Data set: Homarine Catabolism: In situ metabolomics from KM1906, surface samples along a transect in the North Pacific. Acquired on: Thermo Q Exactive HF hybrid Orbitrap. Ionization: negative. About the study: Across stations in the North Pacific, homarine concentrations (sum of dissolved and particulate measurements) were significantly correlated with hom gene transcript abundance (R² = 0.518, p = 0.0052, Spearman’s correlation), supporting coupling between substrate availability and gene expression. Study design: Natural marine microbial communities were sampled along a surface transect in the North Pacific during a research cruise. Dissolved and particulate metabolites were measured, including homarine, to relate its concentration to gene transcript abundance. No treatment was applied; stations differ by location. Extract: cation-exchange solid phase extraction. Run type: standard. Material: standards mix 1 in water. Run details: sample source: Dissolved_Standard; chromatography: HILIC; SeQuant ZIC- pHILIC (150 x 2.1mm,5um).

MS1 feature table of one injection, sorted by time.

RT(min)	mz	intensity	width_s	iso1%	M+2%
0.51	168.050	8.6e4	37	-	-
0.53	459.328	6.3e4	16	-	-
0.56	283.630	7.7e4	10	-	-
0.57	96.008	6.0e4	8	-	-
0.57	124.036	5.5e4	7	-	-
0.61	100.039	7.8e4	16	-	-
0.61	165.019	5.6e4	6	-	-
0.61	123.969	5.0e4	11	-	-
0.62	122.071	8.5e4	44	-	-
0.62	171.102	6.1e4	13	-	-
0.64	215.083	7.0e4	12	-	-
0.65	212.133	1.4e5	24	-	-
0.67	227.126	9.8e4	11	-	-
0.67	258.921	8.3e4	29	-	-
0.70	174.954	6.6e4	8	-	-
0.72	212.240	1.1e5	12	-	-
0.72	77.968	5.8e4	16	-	-
0.75	169.098	1.0e5	17	-	-
0.75	61.027	5.2e4	6	-	-
0.78	107.035	1.2e5	5	-	-
0.79	114.934	8.4e4	17	-	-
0.81	206.046	8.7e4	36	-	-
0.81	166.957	8.1e4	22	-	-
0.83	227.120	9.7e4	10	-	-
0.84	61.037	7.4e4	9	-	-
0.84	91.980	6.5e4	7	-	-
0.89	148.025	6.9e4	10	-	-
0.91	459.327	6.2e4	6	-	-
0.94	212.240	1.5e5	8	-	-
0.94	239.140	1.2e5	78	-	-
0.95	232.925	1.5e5	86	-	-
0.97	215.083	8.4e4	13	-	-
0.97	61.969	6.6e4	7	-	-
0.98	173.957	1.4e5	73	-	-
0.98	61.036	9.7e4	21	-	-
0.98	336.900	6.7e4	15	-	-
1.00	298.914	7.7e4	17	-	-
1.00	124.063	4.6e4	6	-	-
1.01	206.163	7.5e4	37	-	-
1.03	212.134	1.5e5	12	-	-
1.03	249.970	9.0e4	30	-	-
1.05	227.202	9.7e4	51	-	-
1.05	117.018	9.0e4	32	-	-
1.06	283.630	7.4e4	38	-	-
1.06	77.968	4.7e4	13	-	-
1.08	82.040	2.5e5	6	-	-
1.08	91.029	2.2e5	6	-	-
1.08	227.114	1.0e5	16	-	-
1.08	206.046	6.2e4	32	-	-
1.12	215.083	7.6e4	8	-	-
1.14	212.132	1.6e5	21	-	-
1.14	170.027	5.8e4	5	-	-
1.15	151.039	5.1e4	10	-	-
1.20	234.932	1.1e5	46	-	-
1.20	258.922	9.2e4	14	-	-
1.20	238.128	7.0e4	21	-	-
1.20	78.966	5.9e4	8	-	-
1.22	61.001	2.4e5	5	-	-
1.22	157.011	7.5e4	46	-	-
1.22	129.055	6.0e4	14	-	-
1.23	313.931	8.2e4	23	-	-
1.23	336.899	7.2e4	11	-	-
1.28	168.050	5.8e4	15	-	-
1.28	215.082	4.9e4	6	-	-
1.30	143.071	5.6e4	15	-	-
1.30	92.024	5.1e4	12	-	-
1.31	96.969	5.1e4	9	-	-
1.34	298.914	8.0e4	9	-	-
1.34	148.025	6.5e4	7	-	-
1.34	169.098	6.3e4	18	-	-
1.36	100.985	2.4e5	14	-	-
1.36	114.933	4.2e4	5	-	-
1.37	107.035	1.8e5	20	-	-
1.37	132.056	1.0e5	17	-	-
1.37	150.001	5.1e4	5	-	-
1.37	459.327	4.9e4	5	-	-
1.41	155.946	4.4e4	5	-	-
1.44	435.958	1.0e5	7	-	-
1.45	165.040	1.4e5	8	-	-
1.45	227.102	9.8e4	25	-	-
1.45	239.060	8.5e4	5	-	-
1.47	95.975	1.2e5	65	-	-
1.47	290.140	1.0e5	7	-	-
1.49	249.970	6.7e4	15	-	-
1.49	447.135	5.9e4	8	-	-
1.52	91.029	1.0e5	5	-	-
1.52	91.980	7.0e4	13	-	-
1.53	77.968	6.2e4	13	-	-
1.55	435.059	1.1e5	7	-	-
1.55	61.036	7.8e4	21	-	-
1.55	150.027	6.1e4	7	-	-
1.56	587.042	9.2e4	6	-	-
1.56	305.082	7.0e4	7	-	-
1.56	124.045	5.3e4	6	-	-
1.56	78.966	5.2e4	15	-	-
1.59	61.001	1.6e5	9	-	-
1.61	323.063	1.4e5	7	-	-
1.64	96.969	3.8e4	6	-	-
1.66	61.970	7.7e4	7	-	-
1.66	169.098	6.3e4	7	-	-
